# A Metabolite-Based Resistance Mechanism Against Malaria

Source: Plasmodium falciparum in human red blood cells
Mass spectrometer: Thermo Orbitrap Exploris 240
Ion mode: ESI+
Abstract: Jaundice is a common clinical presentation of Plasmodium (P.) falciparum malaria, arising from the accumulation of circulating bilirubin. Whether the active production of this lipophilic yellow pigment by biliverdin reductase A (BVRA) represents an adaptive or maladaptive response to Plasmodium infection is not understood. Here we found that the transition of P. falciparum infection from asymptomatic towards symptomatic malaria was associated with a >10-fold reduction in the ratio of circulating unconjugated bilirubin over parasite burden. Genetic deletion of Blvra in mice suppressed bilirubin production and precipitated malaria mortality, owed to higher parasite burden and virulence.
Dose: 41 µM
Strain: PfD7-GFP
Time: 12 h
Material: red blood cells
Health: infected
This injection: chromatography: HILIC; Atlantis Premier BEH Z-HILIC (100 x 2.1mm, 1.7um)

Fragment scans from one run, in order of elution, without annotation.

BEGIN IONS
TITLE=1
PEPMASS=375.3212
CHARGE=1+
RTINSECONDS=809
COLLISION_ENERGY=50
193.0577 999
74.0260 947
73.0434 882
61.9765 851
END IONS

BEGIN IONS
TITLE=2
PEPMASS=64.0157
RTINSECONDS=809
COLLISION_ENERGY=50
60.9557 741
60.8765 888
59.6041 887
56.3799 940
55.8807 961
54.5388 800
53.5736 891
52.9556 743
52.6600 803
52.2718 867
51.2734 876
50.9592 765
50.9486 887
46.3395 994
45.9308 741
43.9975 939
43.1477 883
42.5596 908
42.5523 999
42.1888 886
41.7615 804
40.8403 840
END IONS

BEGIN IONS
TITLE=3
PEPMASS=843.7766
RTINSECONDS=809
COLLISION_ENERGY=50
285.0273 150
259.8978 132
129.1026 336
110.0712 999
END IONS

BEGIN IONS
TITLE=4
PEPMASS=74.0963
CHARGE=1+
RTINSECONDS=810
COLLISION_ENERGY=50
74.0963 999
46.0650 105
END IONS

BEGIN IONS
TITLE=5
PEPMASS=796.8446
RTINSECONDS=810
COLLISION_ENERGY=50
2331.4917 734
797.0698 999
END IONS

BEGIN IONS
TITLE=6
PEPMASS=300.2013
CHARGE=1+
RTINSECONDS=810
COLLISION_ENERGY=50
143.2101 752
131.7583 999
97.4567 911
83.6618 846
64.1173 804
63.1901 945
END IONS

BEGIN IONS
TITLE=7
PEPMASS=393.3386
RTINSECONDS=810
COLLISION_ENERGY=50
322.2513 999
228.4310 220
185.5449 231
165.1797 191
120.0984 165
109.4896 191
107.3213 198
103.3140 177
94.2648 200
END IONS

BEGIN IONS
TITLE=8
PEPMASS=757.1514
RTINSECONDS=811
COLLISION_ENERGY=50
523.5201 999
412.3210 882
END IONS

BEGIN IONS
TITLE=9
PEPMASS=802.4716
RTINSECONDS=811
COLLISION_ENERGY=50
590.2884 416
305.2029 413
204.6059 471
110.0713 999
103.3276 407
95.1569 370
END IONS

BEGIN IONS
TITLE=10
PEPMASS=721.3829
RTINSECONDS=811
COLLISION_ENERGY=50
268.8539 429
185.8366 455
160.0836 527
110.0713 999
86.0965 556
END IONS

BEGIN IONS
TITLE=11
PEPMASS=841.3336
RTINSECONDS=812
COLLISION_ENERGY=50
767.4496 999
END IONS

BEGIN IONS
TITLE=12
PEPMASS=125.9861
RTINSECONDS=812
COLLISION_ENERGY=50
108.0441 910
86.9883 584
84.9595 999
69.0785 655
END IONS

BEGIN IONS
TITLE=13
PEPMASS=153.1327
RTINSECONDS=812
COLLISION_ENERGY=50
136.1060 379
89.0974 999
54.0547 246
END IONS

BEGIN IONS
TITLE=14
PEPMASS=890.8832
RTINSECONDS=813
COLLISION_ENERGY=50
767.4503 912
696.3266 593
654.3558 999
END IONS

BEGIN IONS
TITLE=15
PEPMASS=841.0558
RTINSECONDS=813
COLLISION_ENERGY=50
824.9211 554
767.4514 929
654.3557 999
553.3173 628
END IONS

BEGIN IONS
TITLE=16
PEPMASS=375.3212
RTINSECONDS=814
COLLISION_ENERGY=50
87.7009 999
END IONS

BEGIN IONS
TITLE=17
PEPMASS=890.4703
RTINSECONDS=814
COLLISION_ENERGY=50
870.8501 462
866.5024 504
857.7990 508
767.4362 601
733.4399 409
678.6253 346
675.4570 412
655.3552 489
654.3594 999
637.3268 402
453.2131 370
400.1587 445
END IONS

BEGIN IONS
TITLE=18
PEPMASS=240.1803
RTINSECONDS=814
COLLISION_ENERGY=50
140.4267 812
132.7451 777
131.8741 721
101.2546 999
60.0871 709
END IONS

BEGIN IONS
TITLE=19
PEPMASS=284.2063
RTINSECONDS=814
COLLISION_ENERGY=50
250.8116 999
97.4769 888
65.1171 852
65.0144 839
60.8023 780
55.9433 877
END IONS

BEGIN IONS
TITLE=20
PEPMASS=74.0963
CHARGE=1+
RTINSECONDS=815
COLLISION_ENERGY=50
74.0964 999
46.0651 111
END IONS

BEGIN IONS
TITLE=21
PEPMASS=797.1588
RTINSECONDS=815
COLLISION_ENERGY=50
789.0759 904
767.4418 999
654.3643 783
END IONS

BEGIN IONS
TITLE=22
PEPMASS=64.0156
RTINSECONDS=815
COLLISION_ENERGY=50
61.6976 843
58.1416 879
54.4262 999
51.6781 988
50.8984 976
43.6977 993
43.4275 980
END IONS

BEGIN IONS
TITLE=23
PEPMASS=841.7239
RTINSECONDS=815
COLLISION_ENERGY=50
772.9238 794
767.4346 583
655.3589 949
654.3583 607
610.3234 554
553.3127 999
461.7214 582
461.6344 481
END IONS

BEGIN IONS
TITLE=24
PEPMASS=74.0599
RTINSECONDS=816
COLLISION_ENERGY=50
74.0598 58
46.0650 999
END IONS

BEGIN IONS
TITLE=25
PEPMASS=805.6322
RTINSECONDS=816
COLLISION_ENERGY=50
738.5060 402
576.7088 299
120.0812 326
110.0714 999
88.9649 320
86.0963 548
END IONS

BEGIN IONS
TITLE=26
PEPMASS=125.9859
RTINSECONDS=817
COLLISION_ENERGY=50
108.0444 999
84.9596 628
83.3477 465
55.5312 462
END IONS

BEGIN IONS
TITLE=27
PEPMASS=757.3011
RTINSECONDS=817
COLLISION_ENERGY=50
754.4634 999
415.5011 537
END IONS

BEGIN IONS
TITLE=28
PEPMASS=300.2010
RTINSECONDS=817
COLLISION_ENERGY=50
186.2483 903
95.1678 887
89.0599 999
65.2208 910
51.2610 958
50.6587 933
END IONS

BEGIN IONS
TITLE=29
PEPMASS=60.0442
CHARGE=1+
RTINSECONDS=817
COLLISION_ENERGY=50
60.0443 999
46.9187 9
43.0178 370
42.0336 22
END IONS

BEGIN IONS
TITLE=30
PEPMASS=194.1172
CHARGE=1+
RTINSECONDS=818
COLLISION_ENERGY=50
194.1180 549
135.0440 999
107.0492 213
86.0543 65
58.0650 308
END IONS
